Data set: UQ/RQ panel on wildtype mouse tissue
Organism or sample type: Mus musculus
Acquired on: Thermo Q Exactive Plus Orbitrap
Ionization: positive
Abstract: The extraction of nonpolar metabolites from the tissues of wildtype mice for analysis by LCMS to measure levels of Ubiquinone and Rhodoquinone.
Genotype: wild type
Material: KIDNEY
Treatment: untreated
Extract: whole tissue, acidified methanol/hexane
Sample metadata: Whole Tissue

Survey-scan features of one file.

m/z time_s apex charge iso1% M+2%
773.519 1 2.1e4 - - -
856.602 1 2.1e4 - - -
796.578 3 3.7e4 - - -
900.574 3 2.1e4 - - -
816.706 3 1.8e4 - - -
772.534 3 4.0e4 - - -
747.595 3 2.5e4 - - -
788.661 3 3.8e4 - - -
856.576 3 1.9e4 - - -
866.455 4 2.1e4 - - -
907.626 4 2.2e4 - - -
926.512 4 1.9e4 - - -
730.558 5 2.6e4 1 43 -
850.474 5 2.2e4 - - -
747.577 5 3.1e4 - - -
883.521 5 2.4e4 - - -
854.582 5 2.0e4 - - -
900.556 6 2.3e4 - - -
856.574 6 1.9e4 - - -
799.671 7 2.0e4 - - -
789.537 8 3.6e4 - - -
907.627 8 2.5e4 - - -
860.504 8 2.2e4 - - -
772.533 8 3.9e4 - - -
779.568 8 2.1e4 - - -
856.600 9 2.3e4 - - -
900.574 9 1.9e4 - - -
788.645 9 4.1e4 - - -
747.577 9 3.2e4 - - -
854.579 9 2.2e4 - - -
926.522 9 2.0e4 - - -
866.453 9 1.9e4 - - -
720.570 9 2.6e4 - - -
747.595 10 3.0e4 - - -
856.573 10 2.2e4 - - -
850.474 11 2.2e4 - - -
779.564 11 1.9e4 - - -
854.578 11 2.0e4 - - -
930.612 12 2.2e4 - - -
890.594 12 2.2e4 - - -
913.587 12 1.8e4 - - -
854.567 12 2.3e4 - - -
856.601 12 2.2e4 - - -
930.623 13 1.9e4 - - -
854.582 13 2.1e4 - - -
789.515 14 3.1e4 - - -
860.504 14 1.9e4 - - -
796.585 14 4.2e4 - - -
747.593 14 2.8e4 - - -
930.616 14 2.0e4 - - -
856.598 14 2.5e4 - - -
885.548 15 1.9e4 - - -
860.522 15 1.8e4 - - -
861.531 15 1.8e4 - - -
900.574 15 2.1e4 - - -
830.567 15 2.5e4 - - -
772.534 16 3.8e4 - - -
858.506 16 2.9e4 - - -
860.505 17 2.1e4 - - -
900.553 17 2.0e4 - - -
859.525 17 2.6e4 - - -
854.573 17 2.3e4 - - -
773.519 17 2.1e4 - - -
799.679 17 2.0e4 - - -
890.594 17 2.1e4 - - -
907.625 18 2.4e4 - - -
892.497 18 2.0e4 - - -
747.597 18 2.8e4 - - -
830.526 18 2.5e4 - - -
866.472 19 1.9e4 - - -
720.574 19 2.5e4 - - -
902.595 19 2.1e4 - - -
876.543 19 2.9e4 - - -
854.579 20 2.2e4 - - -
930.612 20 2.3e4 - - -
926.521 20 2.0e4 - - -
746.575 20 5.7e4 - - -
747.592 20 3.1e4 - - -
880.606 20 2.3e4 - - -
900.552 20 2.1e4 - - -
900.573 20 2.2e4 - - -
779.568 21 1.9e4 - - -
720.565 21 2.5e4 - - -
907.624 21 2.4e4 - - -
856.573 22 2.4e4 - - -
882.487 22 2.2e4 - - -
850.496 22 2.0e4 1 61 -
900.554 22 1.9e4 - - -
858.504 22 2.4e4 - - -
930.615 23 1.9e4 - - -
747.586 24 3.2e4 - - -
771.565 24 2.0e4 - - -
900.574 24 2.1e4 - - -
882.500 24 2.3e4 - - -
926.521 24 2.1e4 - - -
830.527 24 2.7e4 - - -
860.510 24 2.5e4 - - -
890.596 24 2.2e4 - - -
880.583 24 1.8e4 - - -
856.592 25 2.6e4 - - -
